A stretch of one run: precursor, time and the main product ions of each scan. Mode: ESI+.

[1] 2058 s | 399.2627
n,ProductMz,int (%)
1,98.987,42
2,124.999,67
3,156.073,38
4,181.801,42
5,184.072,100
6,187.039,50
7,199.073,44
8,208.033,38
9,227.953,50
10,252.090,40
11,253.086,38
12,264.268,79
13,311.288,52
14,331.959,48

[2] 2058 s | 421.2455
n,ProductMz,int (%)
1,92.019,4
2,141.089,8
3,146.981,100
4,164.988,5
5,177.082,3
6,203.043,20
7,221.054,42
8,222.059,7
9,241.177,5
10,247.073,5
11,321.144,90
12,322.146,26
13,402.213,4
14,419.180,7

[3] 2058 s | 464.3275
n,ProductMz,int (%)
1,95.084,5
2,98.985,4
3,109.104,8
4,142.026,4
5,152.142,4
6,155.009,8
7,265.085,3
8,292.299,100
9,293.303,27
10,294.309,4
11,310.311,29
12,311.313,5
13,390.275,11
14,446.314,5

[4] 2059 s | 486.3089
n,ProductMz,int (%)
1,120.968,23
2,133.086,24
3,145.997,11
4,176.991,79
5,177.116,9
6,195.005,15
7,321.153,8
8,363.289,9
9,421.236,24
10,422.235,10
11,425.245,13
12,443.253,100
13,444.258,21
14,445.260,17

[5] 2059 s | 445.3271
n,ProductMz,int (%)
1,117.053,56
2,160.059,53
3,176.068,53
4,184.079,53
5,199.076,56
6,207.171,56
7,216.105,53
8,226.958,61
9,268.980,67
10,326.972,61
11,371.454,75
12,389.265,61
13,443.293,61
14,443.333,100

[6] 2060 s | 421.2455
n,ProductMz,int (%)
1,85.116,4
2,89.903,3
3,120.964,5
4,141.089,12
5,146.934,3
6,146.982,100
7,148.987,3
8,203.045,10
9,221.055,45
10,222.060,11
11,321.144,77
12,322.147,21
13,419.178,10
14,419.287,6

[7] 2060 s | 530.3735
n,ProductMz,int (%)
1,104.108,41
2,133.100,4
3,146.980,6
4,148.987,4
5,176.992,3
6,195.005,5
7,339.288,4
8,427.257,3
9,469.270,6
10,470.263,4
11,471.284,100
12,472.286,20
13,473.262,7
14,485.263,6

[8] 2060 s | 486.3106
n,ProductMz,int (%)
1,133.086,27
2,145.997,9
3,146.984,10
4,176.992,77
5,177.117,11
6,195.002,16
7,363.292,11
8,421.233,25
9,422.233,12
10,425.240,9
11,443.252,100
12,444.259,19
13,445.259,28
14,446.278,11

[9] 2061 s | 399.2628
n,ProductMz,int (%)
1,98.985,100
2,106.066,27
3,125.003,27
4,126.000,26
5,143.009,39
6,153.072,25
7,173.105,30
8,184.077,34
9,191.035,27
10,287.143,25
11,300.790,26
12,304.303,27
13,325.188,27
14,346.303,27

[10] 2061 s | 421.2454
n,ProductMz,int (%)
1,120.969,5
2,141.090,12
3,146.982,100
4,147.982,4
5,184.074,5
6,203.044,12
7,221.054,55
8,222.062,4
9,247.067,4
10,285.111,4
11,321.143,93
12,322.146,12
13,323.147,3
14,419.182,7

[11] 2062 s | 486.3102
n,ProductMz,int (%)
1,133.085,28
2,134.091,10
3,145.998,17
4,176.993,71
5,177.994,9
6,195.001,10
7,289.258,13
8,321.145,28
9,363.288,17
10,421.230,16
11,425.250,19
12,443.252,100
13,444.258,19
14,445.262,19

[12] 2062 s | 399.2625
n,ProductMz,int (%)
1,98.985,52
2,102.057,29
3,119.086,56
4,124.996,32
5,133.103,31
6,140.999,38
7,143.011,100
8,144.993,31
9,184.074,65
10,244.136,30
11,252.072,35
12,265.144,40
13,292.177,29
14,333.722,27

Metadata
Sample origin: Homo sapiens
Acquired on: maXis
Study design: Sputum samples from people with cystic fibrosis are compared with samples from non-CF (healthy) individuals by LC-MS/MS on a maXis instrument. The design supports a comparison of disease groups.
Method: maXis instrument, HPLC
Clinical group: cystic fibrosis
Material: sputum
Title: CF sputum HPLC CF v non-CF maxis
Keywords: Cystic Fibrosis
Repository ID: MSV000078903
